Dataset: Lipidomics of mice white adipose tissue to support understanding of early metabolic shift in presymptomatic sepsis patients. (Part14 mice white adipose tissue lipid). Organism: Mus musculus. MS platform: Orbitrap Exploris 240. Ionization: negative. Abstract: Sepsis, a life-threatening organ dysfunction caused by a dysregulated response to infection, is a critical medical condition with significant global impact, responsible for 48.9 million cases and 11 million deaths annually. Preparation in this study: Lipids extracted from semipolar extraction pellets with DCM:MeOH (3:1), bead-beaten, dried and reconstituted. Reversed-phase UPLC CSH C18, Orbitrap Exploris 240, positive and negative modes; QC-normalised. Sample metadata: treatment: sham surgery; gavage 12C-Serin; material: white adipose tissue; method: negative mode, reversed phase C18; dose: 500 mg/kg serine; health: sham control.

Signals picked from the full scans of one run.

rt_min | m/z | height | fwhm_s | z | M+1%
2.00 | 738.016 | 3.0e5 | 10 | - | -
2.01 | 298.046 | 2.7e6 | 5 | - | -
2.01 | 203.087 | 1.8e6 | 6 | - | -
2.01 | 697.973 | 1.3e6 | 5 | 1 | 42
2.01 | 447.064 | 1.1e6 | 7 | - | -
2.01 | 730.039 | 7.9e5 | 10 | 1 | 56
2.01 | 521.082 | 7.4e5 | 4 | 1 | 41
2.01 | 665.064 | 6.8e5 | 6 | 1 | 53
2.01 | 203.074 | 6.8e5 | 6 | - | -
2.01 | 606.140 | 6.6e5 | 4 | - | -
2.01 | 1127.264 | 4.9e5 | 4 | - | -
2.01 | 227.022 | 4.2e5 | 5 | - | -
2.01 | 719.091 | 3.8e5 | 10 | - | -
2.01 | 315.057 | 3.8e5 | 5 | - | -
2.01 | 1125.107 | 3.6e5 | 7 | - | -
2.01 | 227.492 | 3.4e5 | 4 | - | -
2.01 | 1159.169 | 3.1e5 | 7 | - | -
2.02 | 299.043 | 1.5e6 | 5 | - | -
2.02 | 359.083 | 1.4e6 | 4 | - | -
2.02 | 285.065 | 1.3e6 | 5 | - | -
2.02 | 635.059 | 8.8e5 | 6 | 1 | 66
2.02 | 431.032 | 7.2e5 | 7 | 1 | 43
2.02 | 1122.193 | 6.9e5 | 7 | 1 | 97
2.02 | 243.053 | 6.1e5 | 5 | - | -
2.02 | 658.004 | 5.2e5 | 11 | 1 | 51
2.02 | 1126.264 | 3.9e5 | 6 | - | -
2.02 | 667.116 | 3.5e5 | 10 | - | -
2.02 | 749.044 | 3.2e5 | 7 | - | -
2.02 | 1169.194 | 2.9e5 | 7 | 1 | 81
2.02 | 570.846 | 2.8e5 | 8 | - | -
2.02 | 696.110 | 2.8e5 | 5 | - | -
2.03 | 561.131 | 2.4e6 | 5 | 1 | 45
2.03 | 607.137 | 2.2e6 | 5 | 1 | 53
2.03 | 664.061 | 8.9e5 | 6 | - | -
2.03 | 560.134 | 6.8e5 | 5 | - | -
2.03 | 502.859 | 4.6e5 | 6 | - | -
2.03 | 1222.176 | 3.9e5 | 5 | - | -
2.03 | 357.014 | 3.5e5 | 6 | - | -
2.03 | 686.006 | 3.1e5 | 7 | 1 | 63
2.03 | 449.062 | 3.0e5 | 6 | - | -
2.03 | 681.024 | 2.8e5 | 6 | - | -
2.04 | 201.071 | 4.9e5 | 6 | - | -
2.04 | 317.072 | 4.7e5 | 5 | - | -
2.04 | 732.038 | 4.5e5 | 9 | - | -
2.04 | 810.015 | 4.2e5 | 5 | - | -
2.04 | 615.118 | 3.4e5 | 7 | - | -
2.04 | 669.034 | 3.4e5 | 11 | - | -
2.06 | 327.233 | 6.1e5 | 3 | - | -
2.06 | 623.108 | 4.4e5 | 8 | - | -
2.06 | 748.044 | 4.3e5 | 8 | - | -
2.07 | 675.024 | 7.4e5 | 11 | - | -
2.07 | 448.064 | 5.1e5 | 6 | - | -
2.07 | 656.100 | 4.3e5 | 9 | - | -
2.08 | 720.011 | 9.5e5 | 11 | 1 | 60
2.08 | 727.104 | 9.3e5 | 5 | 1 | 64
2.08 | 451.022 | 5.3e5 | 3 | - | -
2.08 | 433.011 | 5.1e5 | 4 | 1 | 32
2.08 | 597.101 | 3.9e5 | 3 | - | -
2.08 | 456.131 | 3.8e5 | 3 | - | -
2.08 | 454.134 | 3.1e5 | 3 | - | -
2.08 | 873.397 | 2.9e5 | 3 | - | -
2.09 | 701.999 | 1.2e6 | 5 | 1 | 64
2.09 | 712.028 | 9.9e5 | 5 | 1 | 57
2.09 | 668.033 | 6.9e5 | 11 | - | -
2.09 | 649.089 | 5.6e5 | 5 | 1 | 61
2.09 | 1203.165 | 4.5e5 | 6 | 1 | 111
2.09 | 678.062 | 3.6e5 | 11 | - | -
2.09 | 1202.166 | 3.6e5 | 5 | - | -
2.09 | 679.063 | 2.8e5 | 8 | - | -
2.09 | 693.034 | 2.7e5 | 6 | 1 | 64
2.10 | 683.078 | 8.0e5 | 5 | 1 | 68
2.10 | 1111.136 | 3.4e5 | 4 | - | -
2.11 | 637.052 | 6.7e5 | 4 | 1 | 53
2.11 | 676.023 | 3.1e5 | 7 | - | -
2.12 | 1050.168 | 5.0e5 | 4 | 1 | 93
2.12 | 685.003 | 3.4e5 | 5 | - | -
2.12 | 1088.143 | 3.1e5 | 3 | - | -
2.13 | 577.084 | 1.5e6 | 3 | 1 | 36
2.13 | 596.009 | 9.8e5 | 4 | 1 | 46
2.13 | 585.981 | 6.0e5 | 3 | - | -
2.13 | 587.978 | 5.1e5 | 3 | 1 | 40
2.13 | 210.950 | 3.5e5 | 5 | - | -
2.13 | 655.976 | 3.5e5 | 3 | 1 | 51
2.13 | 256.955 | 3.2e5 | 7 | - | -
2.13 | 711.075 | 3.1e5 | 4 | 1 | 49
2.14 | 606.038 | 6.7e5 | 3 | 1 | 38
2.15 | 490.111 | 2.6e6 | 2 | 1 | 26
2.15 | 494.105 | 7.4e5 | 2 | - | -
2.15 | 497.092 | 4.4e5 | 5 | 1 | 35
2.15 | 785.093 | 3.8e5 | 4 | 1 | 68
2.15 | 557.060 | 2.7e5 | 2 | - | -
2.16 | 464.163 | 1.6e6 | 6 | 1 | 21
2.16 | 458.128 | 5.9e5 | 3 | 1 | 28
2.16 | 526.060 | 4.1e5 | 3 | - | -
2.16 | 717.105 | 2.7e5 | 3 | - | -
2.17 | 731.066 | 6.6e5 | 5 | 1 | 74
2.17 | 505.051 | 6.0e5 | 5 | 1 | 50
2.17 | 417.244 | 5.7e5 | 5 | - | -
2.17 | 873.398 | 4.4e5 | 6 | 1 | 70
2.17 | 249.978 | 3.7e5 | 8 | - | -
2.17 | 643.084 | 3.2e5 | 4 | - | -
2.17 | 393.104 | 3.0e5 | 6 | - | -
2.17 | 389.076 | 3.0e5 | 8 | 1 | 38
2.17 | 659.023 | 2.8e5 | 4 | 1 | 46
2.19 | 325.184 | 1.6e6 | 5 | 1 | 20
2.19 | 357.013 | 7.7e5 | 6 | 1 | 31
2.19 | 604.150 | 6.9e5 | 5 | 1 | 26
2.19 | 735.520 | 6.7e5 | 3 | 1 | 43
2.19 | 672.137 | 4.7e5 | 5 | 1 | 34
2.19 | 683.504 | 3.4e5 | 4 | - | -
2.19 | 429.266 | 3.1e5 | 5 | 1 | 29
2.19 | 372.901 | 2.8e5 | 58 | - | -
2.20 | 311.169 | 1.6e6 | 4 | 1 | 20
2.20 | 421.226 | 1.1e6 | 4 | 1 | 22
2.20 | 339.200 | 9.3e5 | 5 | 1 | 19
2.20 | 752.510 | 8.7e5 | 4 | 1 | 41
2.20 | 474.192 | 8.6e5 | 5 | 1 | 21
2.20 | 297.153 | 7.2e5 | 5 | 1 | 21
2.20 | 225.008 | 5.6e5 | 6 | - | -
2.20 | 445.084 | 5.1e5 | 5 | 1 | 34
2.20 | 265.148 | 5.0e5 | 4 | - | -
2.20 | 235.926 | 5.0e5 | 10 | - | -
2.20 | 288.936 | 4.2e5 | 14 | 1 | 21
2.20 | 277.184 | 4.1e5 | 4 | - | -
2.20 | 583.117 | 3.8e5 | 10 | - | -
2.20 | 291.200 | 3.4e5 | 6 | - | -
2.20 | 440.888 | 3.3e5 | 13 | - | -
2.20 | 365.246 | 2.9e5 | 3 | - | -
2.20 | 1358.056 | 2.8e5 | 3 | - | -
2.21 | 656.066 | 4.9e5 | 7 | 1 | 64
2.21 | 495.221 | 3.2e5 | 6 | - | -
2.21 | 320.886 | 3.1e5 | 19 | - | -
2.21 | 541.142 | 2.9e5 | 6 | - | -
2.22 | 373.045 | 2.1e6 | 6 | 1 | 36
2.22 | 431.032 | 1.1e6 | 10 | 1 | 36
2.22 | 542.179 | 3.3e5 | 6 | - | -
2.23 | 449.043 | 1.0e6 | 4 | 1 | 31
2.23 | 859.346 | 8.4e5 | 3 | - | -
2.23 | 466.160 | 3.4e5 | 7 | - | -
2.23 | 303.233 | 3.0e5 | 4 | - | -
2.23 | 221.025 | 2.8e5 | 12 | - | -
2.24 | 458.129 | 4.7e5 | 3 | - | -
2.25 | 492.108 | 2.6e6 | 3 | 1 | 26
2.25 | 953.121 | 2.3e6 | 3 | 1 | 77
2.25 | 490.111 | 2.2e6 | 3 | 1 | 26
2.25 | 584.078 | 2.2e6 | 4 | 1 | 58
2.25 | 717.104 | 2.0e6 | 4 | 1 | 56
2.25 | 300.026 | 1.3e6 | 5 | - | -
2.25 | 1025.161 | 7.9e5 | 3 | 1 | 79
2.25 | 301.023 | 7.5e5 | 9 | 1 | 16
2.25 | 461.079 | 2.8e5 | 3 | - | -
2.26 | 666.005 | 2.5e6 | 4 | 1 | 58
2.26 | 680.057 | 1.1e6 | 6 | 1 | 65
2.26 | 655.065 | 7.7e5 | 6 | - | -
2.26 | 1193.189 | 7.3e5 | 3 | 1 | 116
2.26 | 1097.086 | 4.8e5 | 3 | 1 | 93
2.26 | 653.981 | 3.0e5 | 3 | - | -
2.26 | 1111.136 | 3.0e5 | 3 | - | -
2.26 | 609.056 | 2.9e5 | 3 | - | -
2.26 | 620.071 | 2.8e5 | 3 | - | -
2.27 | 645.947 | 1.8e6 | 4 | 1 | 55
2.27 | 591.118 | 7.7e5 | 3 | 1 | 42
2.27 | 623.089 | 7.5e5 | 3 | 1 | 30
2.27 | 649.943 | 6.5e5 | 3 | 1 | 41
2.27 | 711.074 | 6.2e5 | 4 | - | -
2.27 | 599.058 | 5.3e5 | 4 | 1 | 50
2.27 | 597.078 | 3.5e5 | 3 | 1 | 54
2.27 | 642.015 | 3.4e5 | 4 | - | -
2.27 | 610.042 | 3.4e5 | 4 | - | -
2.28 | 785.092 | 2.8e6 | 4 | 1 | 59
2.28 | 707.076 | 1.9e6 | 4 | 1 | 59
2.28 | 734.095 | 1.6e6 | 4 | 1 | 57
2.28 | 816.021 | 1.5e6 | 4 | 1 | 58
2.28 | 670.030 | 1.4e6 | 5 | 1 | 52
2.28 | 1112.118 | 3.7e5 | 3 | - | -
2.28 | 1114.116 | 3.7e5 | 3 | - | -
2.28 | 581.049 | 3.6e5 | 7 | - | -
2.29 | 805.993 | 3.0e6 | 4 | 1 | 76
2.29 | 787.065 | 2.9e6 | 3 | 1 | 54
2.29 | 795.964 | 1.5e6 | 5 | 1 | 54
2.29 | 537.114 | 1.5e6 | 7 | - | -
2.29 | 700.021 | 7.8e5 | 5 | 1 | 51
2.29 | 493.069 | 4.7e5 | 5 | 1 | 37
2.29 | 539.112 | 4.7e5 | 4 | 1 | 34
2.29 | 681.096 | 4.5e5 | 4 | 1 | 56
2.29 | 1262.137 | 3.6e5 | 3 | 1 | 110
2.29 | 658.045 | 3.5e5 | 3 | - | -
2.29 | 210.950 | 3.4e5 | 6 | - | -
2.29 | 1148.102 | 3.1e5 | 3 | - | -
2.31 | 682.035 | 2.5e6 | 3 | - | -
2.31 | 683.058 | 9.5e5 | 4 | 1 | 62
2.31 | 573.090 | 8.9e5 | 5 | 1 | 57
2.31 | 1128.151 | 7.4e5 | 3 | 1 | 90
2.31 | 660.002 | 7.2e5 | 5 | 1 | 65
2.31 | 691.952 | 6.8e5 | 3 | 1 | 44
2.31 | 600.109 | 6.7e5 | 3 | 1 | 40
2.31 | 665.972 | 6.7e5 | 3 | 1 | 42
2.31 | 701.982 | 6.0e5 | 3 | 1 | 50
2.31 | 710.047 | 4.6e5 | 3 | - | -
2.31 | 256.955 | 3.4e5 | 8 | - | -
